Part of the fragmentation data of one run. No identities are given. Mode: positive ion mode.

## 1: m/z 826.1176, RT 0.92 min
    146.0573|4
    188.0695|44
    189.0721|6
    203.0520|2
    205.0965|22
    206.1005|4
    540.0089|3
    622.0273|100
    623.0309|16
    624.0243|4
    644.0104|4

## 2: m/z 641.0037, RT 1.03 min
    99.0573|27
    204.1040|26
    272.1287|31
    276.2103|26
    294.2168|26
    298.0964|26
    329.1309|29
    352.9532|27
    374.0592|27
    405.1462|31
    407.0612|29
    412.0862|28
    440.2640|37
    441.2502|56
    538.0165|36
    539.0130|26
    540.0001|34
    542.6468|26
    582.0356|30
    602.0190|100
    622.0276|32
    624.1882|27

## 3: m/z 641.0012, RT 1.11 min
    132.1031|17
    179.0267|20
    206.9684|27
    209.9563|18
    342.1690|17
    353.0284|17
    354.3220|23
    371.1886|17
    382.0022|17
    393.0023|17
    402.1946|18
    408.9606|20
    415.0699|18
    440.2511|20
    503.1012|18
    518.1044|18
    525.3060|17
    539.2057|18
    586.2834|19
    602.0198|100
    603.0201|24
    622.0275|24

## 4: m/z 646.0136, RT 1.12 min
    119.0769|9
    156.0840|12
    169.1393|10
    243.0050|9
    244.1592|10
    247.1160|10
    267.0304|10
    313.8758|10
    333.3641|11
    362.1368|11
    388.9457|10
    402.1906|10
    406.1072|10
    428.8561|9
    480.0683|11
    492.4124|10
    496.7450|11
    514.4962|10
    518.1814|11
    567.2979|10
    593.8085|11
    644.0098|100

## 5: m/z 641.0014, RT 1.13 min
    119.0465|21
    120.9804|24
    212.1078|20
    342.9896|23
    384.0761|41
    407.4745|20
    421.9959|22
    429.8567|22
    434.8750|21
    440.2547|34
    443.2351|22
    455.9862|26
    459.2521|21
    466.9139|22
    483.1702|22
    498.3277|20
    501.8579|24
    535.5019|23
    584.0270|27
    602.0206|100
    603.0177|66
    635.5336|25

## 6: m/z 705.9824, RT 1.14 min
    173.0893|13
    244.1033|9
    277.1197|10
    287.0121|10
    330.1620|9
    357.1078|9
    373.1524|10
    397.1592|9
    421.0408|11
    436.0033|9
    503.2082|10
    582.0063|21
    583.1700|9
    602.0237|38
    603.0188|13
    621.2119|12
    622.0190|12
    644.0082|100
    645.0121|34
    665.9590|12
    685.9719|15
    705.9849|45

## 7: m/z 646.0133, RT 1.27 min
    116.0699|7
    127.0570|7
    133.9811|8
    198.1302|7
    199.0687|7
    205.0765|7
    232.0948|7
    304.0743|7
    318.1057|7
    367.1819|7
    376.4507|7
    381.9866|8
    410.0508|7
    438.1312|7
    440.0432|7
    518.4982|8
    550.2868|7
    560.4153|8
    629.2911|7
    644.0087|100
    644.1023|10
    646.0103|8

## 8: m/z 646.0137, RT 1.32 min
    137.1288|7
    141.0606|7
    159.1187|8
    208.0538|7
    217.0818|7
    235.1212|8
    247.0754|7
    254.0834|7
    256.0901|7
    267.1312|8
    313.0734|7
    326.1642|7
    359.0829|7
    403.1202|7
    410.1073|7
    453.3877|7
    459.9213|7
    491.1561|7
    495.6779|7
    531.2415|7
    570.2233|7
    644.0103|100

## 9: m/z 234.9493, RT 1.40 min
    107.0493|11
    120.0812|15
    122.0740|10
    129.0975|10
    143.0532|10
    167.9114|9
    167.9959|10
    168.7982|12
    171.0319|10
    176.9401|10
    178.0479|14
    181.0245|9
    198.9290|28
    199.9311|11
    200.9186|12
    212.9446|11
    213.0123|11
    214.9896|10
    216.9408|13
    217.0787|10
    218.9303|10
    234.9506|100

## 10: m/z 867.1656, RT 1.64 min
    246.0073|3
    264.0173|4
    282.0278|8
    453.0594|100
    454.0620|21
    455.0632|5
    471.0697|27
    472.0728|7

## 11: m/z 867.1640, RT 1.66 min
    245.1849|4
    264.0162|5
    282.0273|6
    453.0592|100
    454.0624|21
    455.0637|4
    471.0693|25
    472.0722|8

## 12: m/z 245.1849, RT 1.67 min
    86.0963|4
    116.0487|13
    134.0596|13
    144.0438|20
    145.0479|4
    162.0545|100
    163.0575|7
    172.0066|6
    174.0217|7
    184.0065|8
    190.0164|5
    192.0317|9
    200.0014|10
    202.0166|14
    206.0110|14
    208.0288|4
    210.0422|7
    218.0108|8
    220.0262|17
    224.0216|15
    236.0203|11
    238.0365|14

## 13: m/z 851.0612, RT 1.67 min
    230.0417|100
    231.0449|11
    232.0440|2
    437.0804|11
    438.0800|4
    439.0704|16
    440.0706|2
    457.0826|3
    644.0101|9

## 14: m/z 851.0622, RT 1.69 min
    230.0415|100
    231.0432|14
    232.0487|3
    437.0794|7
    439.0727|10
    457.0770|2
    644.0090|8

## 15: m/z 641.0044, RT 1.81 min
    99.0376|35
    102.0555|48
    125.9904|30
    184.1001|40
    227.9313|29
    312.2650|30
    365.1888|31
    376.9950|34
    409.0800|29
    455.4218|30
    458.0389|32
    518.0074|50
    518.9920|38
    537.6711|35
    541.9990|48
    555.4476|42
    562.0310|34
    563.0306|32
    601.9703|33
    602.0202|100
    603.0264|51
    615.4236|37

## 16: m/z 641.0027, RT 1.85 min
    162.0687|30
    167.9573|24
    283.0317|23
    289.9396|23
    300.9694|26
    314.1542|22
    407.1095|28
    421.5021|23
    422.4587|24
    433.9346|23
    454.0059|32
    455.9961|33
    456.4108|24
    456.5173|23
    483.8654|28
    504.4623|22
    509.1076|24
    527.7969|23
    538.0138|44
    602.0239|100
    617.9907|26
    622.0197|28

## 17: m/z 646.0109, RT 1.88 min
    110.0296|7
    127.0907|7
    132.1078|7
    152.0571|7
    205.0766|7
    213.0934|7
    219.1104|7
    228.1384|6
    253.1305|12
    271.0346|6
    283.1522|7
    319.0355|7
    393.0143|7
    398.1900|7
    437.0876|7
    453.7010|8
    467.3437|7
    512.0274|7
    518.5029|7
    520.3741|7
    644.0078|100
    646.0204|8

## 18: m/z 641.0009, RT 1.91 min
    114.0570|41
    118.0012|39
    132.1055|45
    186.0771|44
    200.0995|41
    292.0727|39
    301.1164|45
    355.4194|39
    357.0553|51
    443.1934|48
    445.3975|45
    467.3222|57
    495.8993|38
    518.0504|39
    524.9918|38
    540.9951|41
    559.9592|51
    562.0121|40
    582.0195|48
    587.3977|40
    602.0195|100
    622.0388|43

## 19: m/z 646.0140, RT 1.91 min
    127.0346|6
    167.0799|6
    246.0024|8
    264.0179|8
    310.0662|7
    337.3141|7
    370.1709|6
    397.1276|7
    418.1376|6
    423.6884|6
    423.9626|7
    436.1571|6
    445.4269|6
    459.9171|6
    469.2366|6
    474.0071|7
    503.4537|7
    527.4407|6
    564.9453|7
    628.3426|6
    630.4123|7
    644.0092|100

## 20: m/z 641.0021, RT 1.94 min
    162.0485|24
    165.9409|27
    186.0798|26
    245.1667|27
    276.9907|25
    326.0977|24
    371.0472|24
    393.9869|25
    430.9869|24
    486.4532|30
    518.0013|25
    532.8280|26
    538.0189|40
    542.0012|28
    547.8787|25
    549.5830|30
    557.6235|24
    582.0065|26
    599.9720|24
    602.0154|100
    603.0239|46
    637.9762|27

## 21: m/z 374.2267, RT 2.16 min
    83.0332|44
    86.0957|68
    111.9733|47
    129.1064|63
    148.0706|45
    159.0921|59
    166.0015|47
    181.0621|65
    199.1802|84
    214.0404|47
    227.9253|47
    236.8834|46
    238.1119|46
    297.9929|64
    308.9816|44
    311.9499|72
    321.1304|46
    323.1848|60
    327.9527|51
    330.9549|50
    331.2138|50
    354.8833|100

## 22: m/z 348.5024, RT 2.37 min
    110.0707|16
    110.0964|11
    132.0440|100
    133.0527|16
    137.0470|22
    142.0825|13
    181.0648|14
    190.0438|14
    208.0777|11
    239.0855|11
    242.1133|14
    244.1056|48
    245.1119|27
    247.9106|11
    248.1383|21
    256.0647|13
    266.1519|13
    277.1273|16
    310.3815|12
    313.0974|14
    330.1177|89
    331.1272|19

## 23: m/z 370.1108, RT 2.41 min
    84.0451|35
    111.0769|34
    136.0747|41
    164.1125|41
    206.0629|43
    211.1229|33
    215.1398|38
    243.9400|46
    244.1066|32
    244.1645|40
    247.9305|64
    258.9741|39
    269.9384|44
    274.0672|37
    287.9499|33
    296.9378|35
    308.9948|32
    330.1228|36
    354.8782|68
    355.9509|50
    367.2089|34
    370.1132|100

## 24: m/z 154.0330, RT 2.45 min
    71.9862|7
    101.0378|8
    102.0364|8
    105.0311|8
    107.0741|10
    110.0734|10
    115.0059|7
    116.0486|9
    116.0636|8
    116.9326|9
    116.9820|10
    117.0564|25
    118.0610|10
    119.0227|7
    119.0535|7
    127.0391|6
    128.0495|100
    130.0231|6
    145.0522|15
    146.0590|66
    147.0590|8
    148.0295|8

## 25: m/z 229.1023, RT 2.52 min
    92.0569|13
    103.0580|12
    105.0677|13
    115.0527|15
    128.0478|26
    134.9470|11
    140.0048|10
    144.0608|11
    144.0764|10
    146.0588|100
    154.0146|10
    157.0855|11
    178.0440|11
    179.0534|11
    183.0911|30
    183.1546|11
    184.0085|45
    202.0174|33
    218.0113|12
    220.0291|32
    227.1755|13
    229.1012|16

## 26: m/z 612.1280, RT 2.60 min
    110.0696|5
    129.0637|6
    146.0588|5
    173.1286|5
    192.0628|5
    230.0113|35
    231.0170|9
    248.0221|60
    249.0240|11
    257.0239|5
    265.0906|5
    266.0331|73
    267.0399|14
    284.0411|18
    305.1207|5
    335.0420|5
    421.0706|100
    421.1299|6
    422.0716|24
    439.0816|22
    440.0764|6
    610.3052|5

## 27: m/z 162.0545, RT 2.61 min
    81.0329|15
    89.0382|55
    91.0564|10
    102.0815|12
    104.0489|15
    107.0501|18
    109.9676|24
    116.0499|100
    117.0545|32
    124.9727|12
    128.0481|22
    132.0432|48
    133.0528|19
    133.9811|14
    134.0548|10
    135.9673|10
    144.0431|67
    145.0539|11
    146.0606|14
    151.9745|10
    152.9541|14
    162.0533|56

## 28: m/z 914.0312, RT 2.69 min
    138.0527|4
    163.0751|4
    180.1058|3
    186.0799|4
    269.0681|3
    293.0119|100
    294.0144|22
    295.0076|8
    296.0022|3
    311.0229|11
    313.2108|3
    357.0818|3
    361.0975|3
    407.1511|3
    444.2279|3
    464.5632|4
    502.1968|4
    531.0997|3
    533.4663|3
    562.7902|3
    634.7075|3
    644.0054|12

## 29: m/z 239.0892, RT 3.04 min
    93.0284|17
    105.0697|13
    107.0865|15
    120.0769|15
    130.0616|16
    131.0877|14
    134.9401|15
    139.0069|20
    143.0247|14
    145.0432|14
    152.1159|16
    152.9286|14
    154.0359|15
    158.0348|14
    185.9687|14
    192.0083|18
    194.9432|14
    195.0448|16
    195.0670|16
    213.0412|17
    224.9161|14
    239.0878|100

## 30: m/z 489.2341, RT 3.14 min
    86.0979|17
    104.0537|20
    112.0832|18
    113.0707|20
    118.0855|22
    120.0794|19
    129.1072|21
    130.0908|21
    145.0285|18
    171.0840|20
    187.1453|17
    201.1227|17
    205.1195|22
    215.0836|17
    215.1413|26
    255.0990|30
    297.1125|38
    299.1258|22
    346.1259|22
    354.1666|20
    471.2243|34
    489.2329|100

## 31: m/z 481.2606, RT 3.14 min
    86.0964|11
    110.0708|8
    116.0704|6
    120.0811|7
    121.0824|8
    129.1025|7
    136.0716|8
    139.0796|6
    145.0248|9
    149.0579|6
    159.0874|10
    165.0136|6
    169.1358|6
    175.0863|9
    177.0531|10
    200.1354|6
    202.1210|6
    213.1221|6
    233.1480|6
    305.1194|6
    366.1506|6
    481.2590|100

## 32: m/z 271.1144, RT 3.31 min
    84.0826|12
    104.0568|13
    105.0798|16
    107.0485|27
    120.0800|23
    123.1173|12
    126.1265|14
    127.0055|13
    128.0642|18
    131.0883|14
    133.0668|12
    134.9377|16
    142.0918|13
    143.0817|13
    144.0845|14
    167.0901|14
    173.0867|13
    177.0241|13
    189.0488|13
    197.1325|15
    235.0297|19
    271.1140|100

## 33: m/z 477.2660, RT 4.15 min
    86.0951|4
    116.0688|5
    196.0917|4
    211.0627|7
    229.0741|6
    247.0874|4
    253.1071|6
    333.1725|7
    334.1734|5
    342.0920|5
    351.1816|15
    352.1849|10
    369.1917|10
    370.1933|5
    405.2441|100
    405.3152|4
    405.3956|4
    406.2465|14
    434.1673|5
    445.1578|4
    454.1710|4
    477.2655|87

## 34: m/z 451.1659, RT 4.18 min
    110.0704|20
    137.0586|17
    156.0745|10
    176.0780|10
    211.0706|11
    229.0710|20
    245.0719|10
    253.0890|13
    253.1062|13
    275.1234|10
    333.1695|10
    351.0540|18
    351.1816|27
    369.0620|100
    369.1881|13
    370.0673|20
    371.0676|12
    387.0731|74
    414.3038|12
    433.1504|11
    435.2715|11
    451.1697|11

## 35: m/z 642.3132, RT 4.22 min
    116.0690|2
    135.1189|1
    177.0524|1
    181.0469|2
    187.0791|2
    213.1717|2
    229.0581|1
    234.0920|1
    263.1392|2
    271.1065|1
    291.1232|1
    328.1651|1
    333.1781|2
    389.4438|1
    451.1610|1
    522.3123|1
    547.2645|1
    558.2903|1
    602.0177|2
    640.3548|1
    640.7464|1
    642.3130|100

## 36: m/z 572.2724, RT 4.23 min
    104.1066|13
    107.0802|11
    137.0583|13
    147.1142|12
    149.0602|11
    156.0800|10
    162.0561|14
    173.1296|10
    177.0569|11
    187.1460|13
    214.1024|15
    227.1696|10
    259.0955|11
    263.1322|18
    265.1538|11
    267.1644|15
    277.1885|11
    278.0986|13
    283.1648|12
    323.0844|12
    458.2196|11
    572.2723|100

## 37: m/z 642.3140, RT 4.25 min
    86.0970|2
    136.0763|3
    157.1339|2
    214.0783|3
    215.1384|3
    228.0514|2
    269.1560|2
    270.1092|2
    282.2130|3
    299.0893|2
    325.1482|2
    360.1347|2
    384.1988|2
    398.1980|2
    435.1936|3
    481.2080|2
    547.3795|2
    548.3668|2
    602.0214|3
    619.2416|2
    640.3709|2
    642.3138|100

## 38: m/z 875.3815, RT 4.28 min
    115.0890|2
    147.1239|2
    167.0671|3
    169.1032|2
    177.0563|2
    191.1134|2
    207.0542|3
    267.1690|2
    325.1111|2
    421.1200|2
    426.1513|2
    447.2704|2
    468.2036|2
    493.1098|2
    644.0206|2
    661.3041|2
    720.3658|2
    861.3432|2
    871.3759|2
    873.3618|6
    873.5445|2
    875.3806|100

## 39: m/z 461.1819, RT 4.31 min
    120.0796|42
    136.0625|24
    137.0588|38
    152.0581|23
    155.0876|22
    166.0889|22
    167.0663|20
    228.0445|31
    252.0291|22
    286.1794|47
    304.1891|74
    331.2245|20
    337.1084|32
    357.1267|22
    364.1418|22
    372.1520|26
    373.1468|48
    384.1492|23
    392.1511|23
    452.1740|27
    459.2798|85
    461.1810|100

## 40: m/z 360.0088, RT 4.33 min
    51.9443|14
    120.0823|16
    140.0025|13
    145.1030|23
    148.0778|14
    166.0511|14
    167.0890|15
    178.1794|13
    182.0613|18
    189.0585|16
    189.0858|20
    197.0789|13
    198.0744|14
    211.1449|18
    212.0934|18
    228.0477|100
    229.0540|14
    269.0419|13
    300.1458|15
    319.0995|21
    326.2055|16
    333.1031|13

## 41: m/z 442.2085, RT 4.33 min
    95.0836|15
    116.0658|16
    137.0591|100
    138.0631|17
    139.0702|16
    165.0204|18
    170.0922|17
    177.0542|15
    179.0688|15
    201.0559|16
    250.1404|36
    267.1717|17
    275.0752|15
    291.0652|29
    291.0941|16
    315.1266|15
    323.0898|41
    324.0948|25
    349.1621|16
    423.1673|16
    439.1746|16
    440.1865|19

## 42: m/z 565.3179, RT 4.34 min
    137.0612|30
    151.1075|12
    177.0529|18
    191.0855|13
    207.0600|14
    243.1001|13
    259.1038|20
    259.1657|12
    260.1057|18
    267.1624|16
    311.1712|18
    443.2181|21
    452.8166|11
    470.2872|38
    471.2928|12
    493.2959|49
    494.3009|24
    547.3367|11
    562.3076|12
    563.3158|20
    563.3530|68
    565.3193|100

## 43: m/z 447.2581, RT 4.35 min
    88.0236|4
    109.1037|4
    121.1003|3
    136.1205|3
    137.0572|4
    139.0703|3
    147.0396|4
    165.0678|3
    167.0703|3
    177.0530|3
    190.0466|4
    219.1076|4
    241.1641|4
    287.1891|4
    325.1007|4
    351.1845|3
    375.2346|100
    376.2368|26
    377.2409|4
    427.2768|3
    445.2639|6
    447.2542|68

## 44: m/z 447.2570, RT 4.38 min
    81.0687|6
    109.1010|4
    123.0579|4
    130.0610|4
    136.0640|6
    136.1159|4
    145.0983|7
    147.1172|6
    159.1139|5
    177.0529|5
    277.2116|4
    278.1171|5
    279.2328|4
    293.2109|4
    317.1904|4
    349.1627|4
    351.1841|5
    369.2309|5
    375.2346|100
    376.2383|27
    445.2514|7
    447.2567|97

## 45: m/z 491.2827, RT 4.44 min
    105.0673|4
    116.0706|4
    119.0863|3
    159.1204|4
    227.1039|3
    229.0744|4
    238.1428|4
    245.0711|3
    247.0838|4
    255.2129|5
    351.1822|7
    352.1862|4
    353.1857|4
    407.2540|4
    419.2602|93
    420.2627|28
    421.2648|6
    450.1556|4
    475.3139|4
    489.2753|4
    489.3076|6
    491.2818|100

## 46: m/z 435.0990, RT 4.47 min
    119.0872|7
    137.0614|8
    157.0962|4
    159.1138|6
    163.1099|7
    167.0748|7
    187.1064|5
    187.1460|6
    188.0333|4
    194.0591|6
    197.1299|5
    228.0472|88
    229.0549|100
    230.0585|23
    230.1459|4
    241.0823|5
    275.2007|5
    293.1440|6
    333.1819|5
    351.1785|6
    417.0906|9
    435.0948|11

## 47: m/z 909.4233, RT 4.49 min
    137.0567|4
    156.0716|5
    169.1006|4
    177.0521|4
    205.0461|6
    215.1063|4
    245.0781|4
    261.1220|5
    296.1297|5
    325.1096|4
    372.1758|4
    400.1602|4
    515.3166|4
    530.1105|4
    584.6932|4
    643.2590|12
    665.3183|4
    894.8427|4
    905.3766|4
    906.3978|8
    907.3882|7
    909.4241|100

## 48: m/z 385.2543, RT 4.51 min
    99.0805|7
    105.0331|11
    107.0513|7
    109.0630|7
    133.1001|8
    139.0703|8
    147.1140|12
    158.0773|7
    177.1698|7
    181.0474|8
    183.1170|7
    195.1131|8
    211.1382|8
    215.1368|10
    252.1835|8
    333.2020|9
    337.0723|7
    353.2439|11
    369.2363|8
    383.2391|21
    383.2755|15
    385.2533|100

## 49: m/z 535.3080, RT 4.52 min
    131.0839|7
    133.1059|5
    142.9386|13
    177.0541|6
    180.1034|6
    181.1103|5
    239.0842|4
    245.0984|6
    273.0926|5
    294.1148|5
    344.1657|6
    405.2446|7
    419.2401|4
    441.2895|5
    463.2867|58
    464.2920|15
    465.2913|5
    475.2806|4
    479.3454|5
    533.1974|4
    533.3747|11
    535.3074|100

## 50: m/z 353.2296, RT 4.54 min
    83.0858|10
    149.0219|9
    151.0794|8
    170.1094|15
    180.0631|9
    185.1293|12
    196.1709|10
    197.0797|11
    216.1486|9
    231.7469|8
    243.1726|10
    244.0414|8
    248.9258|8
    250.0751|9
    252.0659|9
    256.1044|11
    259.0779|8
    259.2206|9
    274.8511|8
    294.2400|11
    351.2061|16
    353.2271|100

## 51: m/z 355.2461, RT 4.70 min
    93.0670|8
    99.0435|9
    107.0860|9
    119.0846|14
    121.1011|9
    123.0764|8
    133.1006|11
    135.1199|9
    143.0857|14
    147.1156|9
    157.0984|8
    159.1149|16
    185.1317|11
    188.1194|8
    193.1560|7
    199.1485|11
    200.1991|13
    202.2137|14
    213.1627|15
    337.2198|7
    353.2280|9
    355.2442|100

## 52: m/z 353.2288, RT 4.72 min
    105.0683|16
    107.0861|13
    109.0637|15
    131.0858|16
    133.1011|18
    143.0844|13
    145.1001|24
    147.1171|16
    152.0719|13
    159.1166|19
    161.1313|13
    169.0991|15
    188.1521|15
    199.1483|22
    200.1987|18
    235.1450|15
    269.1060|16
    269.1881|14
    287.1175|14
    306.1999|13
    335.2169|16
    353.2287|100

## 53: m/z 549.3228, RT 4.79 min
    137.0591|4
    159.1175|4
    161.1363|4
    177.0547|5
    184.0717|3
    223.0613|4
    237.1804|3
    263.1393|4
    293.1761|4
    299.0963|3
    319.0783|4
    385.2224|3
    430.3097|4
    477.3015|52
    478.3049|14
    491.3165|5
    531.3583|4
    533.3441|4
    546.2975|4
    546.3521|4
    547.3596|15
    549.3222|100

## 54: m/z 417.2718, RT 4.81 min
    93.0687|14
    136.0787|12
    147.1177|13
    158.0848|11
    160.1184|12
    178.0573|14
    179.1040|13
    213.0993|24
    213.1618|13
    228.1175|12
    229.1937|12
    230.1194|28
    251.0910|15
    261.0979|13
    265.1223|10
    307.1278|12
    350.2664|13
    351.1822|10
    369.1968|23
    383.0717|20
    387.2036|14
    417.2691|100

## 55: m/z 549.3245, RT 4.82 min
    130.0821|9
    145.1001|11
    159.1147|12
    165.1280|9
    168.0733|9
    231.2055|8
    251.0884|9
    409.1801|15
    411.1711|9
    427.1915|12
    428.2022|10
    431.2689|10
    445.2037|23
    447.2437|9
    463.2126|26
    465.2511|13
    477.3040|34
    511.3351|9
    529.3461|11
    546.3448|15
    547.3531|40
    549.3226|100

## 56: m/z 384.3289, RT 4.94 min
    95.0861|7
    105.0705|4
    107.0856|5
    109.1001|6
    119.0848|5
    121.1007|4
    133.1006|7
    135.1174|5
    147.1172|4
    149.1330|4
    157.1004|3
    161.1323|4
    175.1479|4
    217.1945|4
    231.2119|4
    232.2107|4
    330.2772|11
    348.2877|100
    349.2901|32
    350.2924|6
    365.3144|36
    366.3175|13

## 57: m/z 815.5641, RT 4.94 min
    159.1161|6
    161.1311|6
    213.1614|6
    245.1518|18
    253.1569|9
    271.1682|15
    272.1713|7
    317.2206|9
    335.2344|34
    336.2422|15
    337.2497|13
    353.2457|100
    354.2496|29
    355.2614|88
    356.2644|25
    371.2560|44
    372.2603|11
    373.2723|62
    374.2750|23
    389.2661|39
    390.2687|6
    407.2762|6

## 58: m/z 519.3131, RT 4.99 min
    171.0904|3
    197.1069|4
    197.1259|3
    200.1427|2
    215.1173|3
    227.1513|2
    328.2010|3
    389.2503|2
    447.2923|83
    448.2952|19
    449.2972|6
    519.3130|100

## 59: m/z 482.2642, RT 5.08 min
    120.0789|8
    121.1050|4
    132.0813|4
    158.0963|11
    169.1325|6
    176.1065|12
    187.1471|4
    188.1424|8
    190.1068|4
    245.1638|5
    289.1877|10
    317.1785|55
    318.1809|10
    319.2409|6
    333.1730|7
    335.1880|100
    336.1900|27
    337.1913|5
    339.1744|4
    353.1981|58
    354.1986|16
    355.2030|4

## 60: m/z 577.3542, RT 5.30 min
    116.0689|4
    120.0797|2
    132.0819|2
    142.9391|2
    169.1343|2
    176.1072|3
    188.1410|2
    204.0990|1
    245.1623|4
    263.1369|3
    273.1567|2
    289.1905|10
    290.1948|3
    317.1822|5
    318.1814|1
    355.2564|2
    455.3107|1
    465.2526|1
    505.3324|50
    506.3364|11
    507.3376|2
    577.3549|100

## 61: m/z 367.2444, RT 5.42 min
    97.1005|5
    105.0724|6
    131.0811|6
    140.0496|6
    145.1030|5
    152.0743|6
    157.0667|6
    162.0638|6
    165.0255|5
    172.0970|5
    175.1497|9
    185.0996|6
    239.1531|6
    245.9987|5
    270.0806|6
    289.8865|6
    318.0954|6
    334.3062|9
    351.1859|5
    365.2241|6
    365.2619|16
    367.2439|100

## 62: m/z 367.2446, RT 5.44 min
    93.0725|6
    104.9109|7
    133.1151|7
    140.9709|6
    147.1174|9
    150.0658|7
    155.0105|6
    161.1328|11
    164.0717|7
    180.1404|7
    201.0484|7
    209.1060|7
    239.1830|8
    247.8824|6
    260.8458|6
    291.9607|7
    292.0762|9
    331.1250|7
    334.3114|8
    352.1813|6
    365.2231|14
    367.2433|100

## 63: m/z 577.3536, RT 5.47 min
    107.0872|3
    142.9387|5
    145.0982|5
    147.1288|4
    171.1152|5
    174.0533|3
    175.0829|4
    177.0630|4
    251.1482|4
    331.1927|5
    334.2470|5
    352.2409|4
    366.2153|3
    431.2539|4
    494.3496|5
    503.3186|15
    503.3825|4
    504.3194|11
    505.3333|39
    506.3372|13
    575.3381|35
    577.3555|100

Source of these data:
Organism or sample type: Mus musculus
Mass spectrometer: maXis
Method: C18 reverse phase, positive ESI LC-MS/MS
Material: feces
Time: day after treatment: d8
Treatment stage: Post-treatment
Treatment: 3SL in drinking water
Tags: Metabolomics
Repository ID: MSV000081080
